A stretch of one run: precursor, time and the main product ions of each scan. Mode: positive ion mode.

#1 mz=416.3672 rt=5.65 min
strong (>30%): 132.0754 311.2842 312.2880
medium (5-30%): 88.0413 114.0627 133.0792 150.0876 283.2495 297.2654 313.2927 416.3690

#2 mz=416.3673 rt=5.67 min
strong (>30%): 132.0758 311.2831 312.2874
medium (5-30%): 88.0427 114.0625 133.0783 148.9867 150.0877 283.2531 416.3676
weak (<5%): 70.0297 119.0568 313.2860

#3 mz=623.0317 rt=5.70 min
strong (>30%): 477.9853 540.0045 558.0161 623.0314
medium (5-30%): 289.9308 331.9445 351.9516 393.9645 413.9718 415.9669 455.9831 457.9778 475.9915 541.0060
weak (<5%): 287.9343 353.9467 395.9609 478.9855

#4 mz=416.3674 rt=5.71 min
strong (>30%): 132.0760 311.2842 312.2879 416.3636
medium (5-30%): 88.0442 114.0619 150.0907 251.0317

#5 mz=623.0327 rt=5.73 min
strong (>30%): 477.9865 540.0042 558.0161 623.0316
medium (5-30%): 269.9233 289.9301 331.9432 351.9507 353.9484 393.9636 395.9598 413.9715 415.9678 455.9832 457.9789 475.9899 541.0070
weak (<5%): 478.9834

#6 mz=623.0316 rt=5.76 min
strong (>30%): 477.9856 540.0041 558.0148 623.0319
medium (5-30%): 289.9313 331.9438 333.9384 351.9515 393.9650 395.9594 413.9689 415.9679 455.9823 457.9786 475.9911 541.0064
weak (<5%): 269.9239 373.9570

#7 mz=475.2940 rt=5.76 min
strong (>30%): 251.0318 307.0985 363.1642
medium (5-30%): 252.0373 308.1028 364.1649

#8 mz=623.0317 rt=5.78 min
strong (>30%): 477.9863 540.0046 623.0320
medium (5-30%): 289.9308 331.9445 351.9497 393.9641 413.9720 415.9665 455.9829 457.9785 475.9906 541.0062 558.0147
weak (<5%): 269.9234 333.9384 395.9605

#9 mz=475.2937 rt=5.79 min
strong (>30%): 251.0315 307.0987 363.1642
medium (5-30%): 217.1177 229.1393 252.0358 308.1038 364.1650 365.1801
weak (<5%): 70.0284 269.0537

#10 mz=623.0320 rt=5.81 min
strong (>30%): 477.9859 540.0042 558.0153 623.0320
medium (5-30%): 269.9243 287.9336 289.9327 331.9432 351.9506 373.9577 393.9641 413.9720 415.9648 455.9828 457.9805 475.9900 541.0081
weak (<5%): 291.9268

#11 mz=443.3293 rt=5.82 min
strong (>30%): 443.3288
weak (<5%): 443.2671

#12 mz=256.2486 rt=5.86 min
strong (>30%): 256.2497
medium (5-30%): 88.0426 102.0606 116.0782 130.0949
weak (<5%): 125.0445 155.0385

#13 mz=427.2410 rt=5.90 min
strong (>30%): 311.2835
medium (5-30%): 167.0808 188.9934 215.1231 301.1316 312.2910 315.1133 427.2404
weak (<5%): 109.0701 316.1081

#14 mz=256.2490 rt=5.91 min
strong (>30%): 256.2486
medium (5-30%): 88.0433 102.0615 195.0944
weak (<5%): 116.0785 125.0428 153.1041 200.1794

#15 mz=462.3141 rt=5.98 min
strong (>30%): 462.3159
medium (5-30%): 200.0539 299.0503 334.1539 350.1833 460.3550

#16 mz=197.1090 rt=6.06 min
strong (>30%): 70.0295 98.0296 154.0494
medium (5-30%): 72.0459 100.0458 109.0504 111.9969 123.0642 124.0857 137.0478 141.1123 153.0415 169.1166 197.1079

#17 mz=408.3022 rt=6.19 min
strong (>30%): 250.1626 266.1586
medium (5-30%): 80.9846 93.9945 108.0120 122.0313 136.0476 150.0652 153.0767 164.0807 178.0989 179.1019 192.1155 206.1351 221.1555 248.1468 251.1646
weak (<5%): 207.1330

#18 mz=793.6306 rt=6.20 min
strong (>30%): 194.9830 221.1576 250.1628 266.1591
medium (5-30%): 80.9851 150.0651 171.0419 178.0972 184.0514 220.1502 222.1627 236.1452 251.1675 278.1970 362.2927 406.2864 408.2962 603.5313

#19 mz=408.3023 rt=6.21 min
strong (>30%): 178.0989 250.1628
medium (5-30%): 80.9844 93.9944 108.0132 122.0288 136.0477 137.0541 150.0651 151.0715 164.0813 179.1030 192.1169 206.1330 248.1443 251.1678 266.1599
weak (<5%): 193.1206

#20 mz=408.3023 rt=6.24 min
strong (>30%): 178.0990 250.1621
medium (5-30%): 80.9846 93.9941 108.0114 122.0294 136.0468 150.0653 151.0739 164.0816 165.0862 179.1012 192.1158 206.1319 221.1574 248.1475 251.1673 266.1581

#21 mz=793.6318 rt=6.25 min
strong (>30%): 221.1570 236.1458 250.1630
medium (5-30%): 80.9842 93.9937 150.0657 164.0825 178.0991 184.0534 192.1167 194.9834 206.1317 220.1512 222.1589 248.1473 251.1659 266.1586 362.2967

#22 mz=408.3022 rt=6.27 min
strong (>30%): 178.0988 250.1638
medium (5-30%): 80.9849 93.9950 108.0127 122.0289 136.0483 150.0648 153.0778 164.0809 192.1181 206.0973 206.1311 221.1569 251.1646 266.1574 360.3095 406.3232

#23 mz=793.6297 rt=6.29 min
strong (>30%): 221.1577 250.1623
medium (5-30%): 80.9843 164.0813 171.0416 178.0981 192.1176 194.9835 206.1315 220.1503 222.1625 236.1460 251.1673 266.1588 360.3174 362.2939 406.3230 603.5355

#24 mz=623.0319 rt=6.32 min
strong (>30%): 477.9849 540.0034 558.0143 623.0314
medium (5-30%): 269.9237 289.9308 290.9144 331.9434 351.9506 393.9641 413.9695 415.9669 455.9827 457.9796 475.9887 541.0047
weak (<5%): 333.9401 353.9451

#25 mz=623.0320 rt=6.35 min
strong (>30%): 477.9854 540.0042 623.0327
medium (5-30%): 289.9310 331.9447 351.9515 353.9483 393.9632 413.9716 415.9667 455.9829 457.9792 475.9900 541.0073 558.0159
weak (<5%): 329.9485 373.9556 395.9586

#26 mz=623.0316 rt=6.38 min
strong (>30%): 477.9856 540.0050 558.0144 623.0319
medium (5-30%): 289.9307 291.9268 331.9444 351.9509 393.9641 413.9712 415.9664 455.9828 457.9797 475.9915 541.0049
weak (<5%): 269.9243 395.9597 478.9807

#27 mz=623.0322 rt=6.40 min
strong (>30%): 477.9854 540.0040 558.0161 623.0322
medium (5-30%): 269.9236 289.9313 290.9155 331.9442 333.9391 351.9521 353.9443 393.9629 413.9707 415.9659 455.9828 457.9773 475.9902 541.0069

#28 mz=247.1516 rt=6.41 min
strong (>30%): 124.0598
medium (5-30%): 107.0305 120.0531 125.0641 148.0639 149.0679 153.0428 154.0477
weak (<5%): 98.0268 165.0895

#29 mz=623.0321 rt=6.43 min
strong (>30%): 477.9849 540.0041 558.0146 623.0314
medium (5-30%): 269.9240 289.9301 331.9442 351.9514 393.9638 413.9706 415.9660 455.9829 457.9786 475.9908 541.0064
weak (<5%): 287.9345 353.9472 373.9576

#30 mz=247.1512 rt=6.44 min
strong (>30%): 124.0595
medium (5-30%): 107.0299 120.0547 125.0614 148.0628 154.0485 165.0916 172.0921
weak (<5%): 149.0642 153.0438

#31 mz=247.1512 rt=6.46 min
strong (>30%): 124.0596
medium (5-30%): 98.0275 120.0522 125.0626 148.0621 154.0512 165.0901
weak (<5%): 107.0299

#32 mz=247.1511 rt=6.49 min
strong (>30%): 124.0596 148.0622
medium (5-30%): 83.0266 98.0288 107.0305 120.0522 125.0631 154.0505 165.0919

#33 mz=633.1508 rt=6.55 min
strong (>30%): 633.1487
medium (5-30%): 357.0570
weak (<5%): 194.9822 223.0460 225.0432 227.0184 286.0011 286.9909 299.0461 300.0479 301.0479 355.0626 356.0595 358.0592 361.0092 439.3770 589.3135 631.3361

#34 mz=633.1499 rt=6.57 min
strong (>30%): 633.1494
medium (5-30%): 223.0461 355.0601 357.0565
weak (<5%): 194.9813 207.0142 225.0399 226.0284 227.0224 284.9982 285.9969 286.9981 299.0469 300.0517 301.0514 356.0595 358.0596 361.0216

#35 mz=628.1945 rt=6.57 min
strong (>30%): 223.0462 225.0262 284.9972 299.0506 355.0610 356.0614 357.0583 359.0206
medium (5-30%): 167.0348 224.0497 266.9836 281.0387 285.9970 286.9910 300.0489 360.0226 371.0937 429.0828

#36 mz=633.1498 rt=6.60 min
strong (>30%): 633.1498
medium (5-30%): 355.0620 356.0604 357.0578
weak (<5%): 73.0110 194.9836 223.0455 224.0444 225.0288 227.0240 284.9962 286.9961 299.0521 300.0514 301.0497 358.0610 359.0199 361.0166

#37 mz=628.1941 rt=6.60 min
strong (>30%): 223.0460 284.9968 299.0492 355.0616 356.0616 357.0594 359.0187
medium (5-30%): 224.0459 225.0262 266.9838 281.0364 285.9986 300.0498 301.0487 360.0164 371.0935 429.0841 625.0371

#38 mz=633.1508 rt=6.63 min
strong (>30%): 633.1504
medium (5-30%): 73.0113 194.9835 223.0459 286.9913 299.0536 300.0568 355.0609 357.0560
weak (<5%): 356.0672 439.3759

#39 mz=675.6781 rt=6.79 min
strong (>30%): 321.3042 338.3319 339.3354
medium (5-30%): 97.0696 135.0908 149.1083 170.1314 303.2933 322.3080
weak (<5%): 95.0532 111.0878 121.0735 128.0805 139.0865 254.2333 282.2644 304.2968

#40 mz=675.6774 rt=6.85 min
strong (>30%): 338.3326
medium (5-30%): 83.0518 95.0536 97.0698 109.0713 111.0879 114.0617 121.0741 135.0889 156.1161 303.2919 304.2991 321.3059 322.3080 339.3354
weak (<5%): 149.1062 177.1415 247.2291

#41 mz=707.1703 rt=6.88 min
strong (>30%): 707.1703
medium (5-30%): 223.0450 284.9996 355.0598 357.0615 537.4843
weak (<5%): 73.0107 194.9835 225.0275 299.0523 302.0461 341.0090 356.0604 359.0171 360.0213 373.0913 429.0826 431.0781

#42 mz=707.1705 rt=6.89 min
strong (>30%): 707.1707
medium (5-30%): 355.0593 356.0620 357.0569
weak (<5%): 194.9827 223.0470 225.0420 284.9955 285.9983 286.9991 299.0518 300.0476 301.0450 358.0657 359.0197 361.0153 373.0956 430.0803

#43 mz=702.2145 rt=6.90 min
strong (>30%): 223.0463 284.9984 299.0498 355.0616 356.0615 359.0200 371.0919
medium (5-30%): 194.9833 225.0271 281.0381 297.0721 300.0492 341.0089 357.0592 360.0220 361.0163 429.0838 430.0830

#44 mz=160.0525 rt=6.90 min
strong (>30%): 130.0391
medium (5-30%): 115.0262 117.0285 120.0230 131.0465 132.0536 143.0491 160.0530

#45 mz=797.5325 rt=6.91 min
strong (>30%): 184.0521 194.9830
medium (5-30%): 603.5341 625.5162 797.5341
weak (<5%): 604.5302

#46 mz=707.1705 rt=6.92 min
strong (>30%): 707.1705
medium (5-30%): 223.0467 355.0601 356.0603 357.0599 361.0180
weak (<5%): 225.0267 227.0250 284.9996 286.9918 299.0521 300.0517 301.0474 358.0572 359.0190 360.0178 373.0904 431.0798

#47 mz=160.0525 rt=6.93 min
strong (>30%): 130.0386
medium (5-30%): 115.0245 116.0296 117.0299 120.0250 131.0430 132.0559 142.0398 143.0469 160.0518

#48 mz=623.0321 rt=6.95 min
strong (>30%): 477.9862 540.0041 558.0151 623.0317
medium (5-30%): 289.9306 331.9447 351.9510 393.9638 413.9702 415.9655 455.9821 457.9782 475.9899 541.0063
weak (<5%): 290.9149 329.9479 373.9568 395.9594

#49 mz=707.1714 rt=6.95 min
strong (>30%): 707.1707
medium (5-30%): 355.0603 356.0617 357.0592 361.0167
weak (<5%): 194.9844 223.0463 225.0314 226.0280 284.9977 286.9944 299.0497 301.0488 358.0623 359.0242 360.0171 362.0197 373.0914

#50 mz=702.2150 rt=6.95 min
strong (>30%): 223.0455 284.9971 299.0490 355.0601 356.0614 359.0197
medium (5-30%): 167.0322 194.9833 225.0264 281.0418 300.0527 301.0479 341.0090 357.0612 360.0204 361.0161 371.0934 429.0821

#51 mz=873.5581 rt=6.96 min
strong (>30%): 873.5593
weak (<5%): 194.9816 283.0065 299.2520 618.3165 631.3281 645.3505

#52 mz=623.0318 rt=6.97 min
strong (>30%): 477.9850 540.0039 558.0146 623.0320
medium (5-30%): 289.9305 331.9429 351.9513 393.9637 413.9699 415.9664 455.9814 457.9778 475.9898 541.0066
weak (<5%): 125.9645 269.9234 291.9256 395.9612

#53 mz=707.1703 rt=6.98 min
strong (>30%): 707.1674
medium (5-30%): 194.9841 225.0206 299.0463 355.0638 357.0638 360.0178 361.0143 362.0144 510.4594 537.4835 705.4627
weak (<5%): 284.9995 286.9924 301.0469 356.0555 429.0873 607.3820

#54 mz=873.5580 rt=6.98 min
strong (>30%): 873.5572
weak (<5%): 194.9843 283.0061 285.2287 347.0805 509.4585 617.3083 631.3196 632.3369 645.3438 646.3440 659.3569 870.5427

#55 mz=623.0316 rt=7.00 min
strong (>30%): 477.9861 540.0043 558.0162 623.0317
medium (5-30%): 269.9224 289.9309 331.9443 351.9517 353.9448 373.9551 393.9637 413.9711 415.9668 455.9832 457.9785 475.9917 541.0057
weak (<5%): 478.9835

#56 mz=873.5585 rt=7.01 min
strong (>30%): 873.5605
weak (<5%): 194.9848 283.0085 299.2537 617.3194 618.3182 619.3240 631.3246 633.3395 645.3464 646.3466

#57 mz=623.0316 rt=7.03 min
strong (>30%): 477.9855 540.0034 558.0151 623.0306
medium (5-30%): 289.9297 290.9140 331.9452 351.9503 353.9460 393.9643 413.9702 415.9661 455.9832 457.9783 475.9897 541.0075
weak (<5%): 333.9411 395.9595

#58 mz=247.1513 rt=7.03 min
strong (>30%): 124.0594
medium (5-30%): 98.0294 120.0534 148.0622 154.0486 165.0907
weak (<5%): 107.0308

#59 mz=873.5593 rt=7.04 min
strong (>30%): 873.5582
weak (<5%): 194.9843 283.0078 299.2484 617.3086 631.3348 645.3479 659.3636

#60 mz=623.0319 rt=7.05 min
strong (>30%): 477.9844 540.0042 558.0144 623.0319
medium (5-30%): 289.9312 331.9442 351.9505 393.9635 413.9720 415.9663 455.9820 457.9790 475.9895 541.0047
weak (<5%): 290.9163 291.9270 373.9563 478.9856

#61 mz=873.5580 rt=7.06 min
strong (>30%): 873.5568
weak (<5%): 283.0109 617.3090 631.3266 645.3576 646.3629 659.3669

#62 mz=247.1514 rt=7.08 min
strong (>30%): 124.0593
medium (5-30%): 107.0308 125.0615 148.0629 154.0509 165.0906

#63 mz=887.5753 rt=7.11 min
strong (>30%): 887.5751
medium (5-30%): 645.3469
weak (<5%): 283.0064 300.2491 383.2262 523.4711 524.4713 627.3514 646.3460 647.3476

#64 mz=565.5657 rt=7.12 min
strong (>30%): 282.2670 310.2995 311.3022
medium (5-30%): 281.2788 283.2689 284.2796 299.2944 309.3148 312.3068 327.3289 328.3295 565.5615
weak (<5%): 562.3984 563.4224

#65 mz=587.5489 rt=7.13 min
strong (>30%): 587.5491
medium (5-30%): 558.0129 585.4335
weak (<5%): 80.9136 184.8701 211.1292 393.9665 437.1817 584.3183 585.4948

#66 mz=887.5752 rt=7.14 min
strong (>30%): 887.5748
medium (5-30%): 645.3449
weak (<5%): 283.0079 299.2431 300.2479 370.2601 383.2178 523.4733 577.5264 617.3088 646.3406

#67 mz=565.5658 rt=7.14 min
strong (>30%): 282.2664 310.2994
medium (5-30%): 281.2823 283.2691 284.2805 299.2919 309.3174 311.2993 312.3066 327.3274
weak (<5%): 328.3313

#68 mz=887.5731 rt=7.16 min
strong (>30%): 887.5745
weak (<5%): 211.1198 383.2248 631.3341 632.3303 645.3484 646.3505

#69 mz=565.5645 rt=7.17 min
strong (>30%): 282.2679 310.2997 311.3030
medium (5-30%): 281.2832 283.2685 284.2786 299.2951 309.3142 312.3130 327.3268 565.5641
weak (<5%): 300.2968

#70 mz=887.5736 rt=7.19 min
strong (>30%): 887.5762
weak (<5%): 365.0968 383.2190 627.3403 631.3261 632.3297 645.3503 646.3542 659.3707

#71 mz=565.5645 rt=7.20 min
strong (>30%): 282.2666 310.2998
medium (5-30%): 281.2806 283.2707 299.2927 300.2985 309.3142 311.3023 327.3268 328.3302
weak (<5%): 284.2839 565.5645

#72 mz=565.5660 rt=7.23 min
strong (>30%): 282.2662 310.2996
medium (5-30%): 281.2810 283.2713 284.2798 299.2954 300.2975 309.3144 311.3026 327.3273 565.5657
weak (<5%): 312.3056

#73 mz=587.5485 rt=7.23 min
strong (>30%): 587.5485
medium (5-30%): 558.0143
weak (<5%): 437.1830 455.9851 584.2746 585.4388

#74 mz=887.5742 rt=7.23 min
strong (>30%): 887.5757
weak (<5%): 190.8858 383.2227 631.3397 645.3512 646.3447 659.3610

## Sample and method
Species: Staphylococcus sp.
Instrument: impact HD
Sample: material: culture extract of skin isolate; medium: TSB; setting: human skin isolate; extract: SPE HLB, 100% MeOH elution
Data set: Human Skin Microbiome Isolates
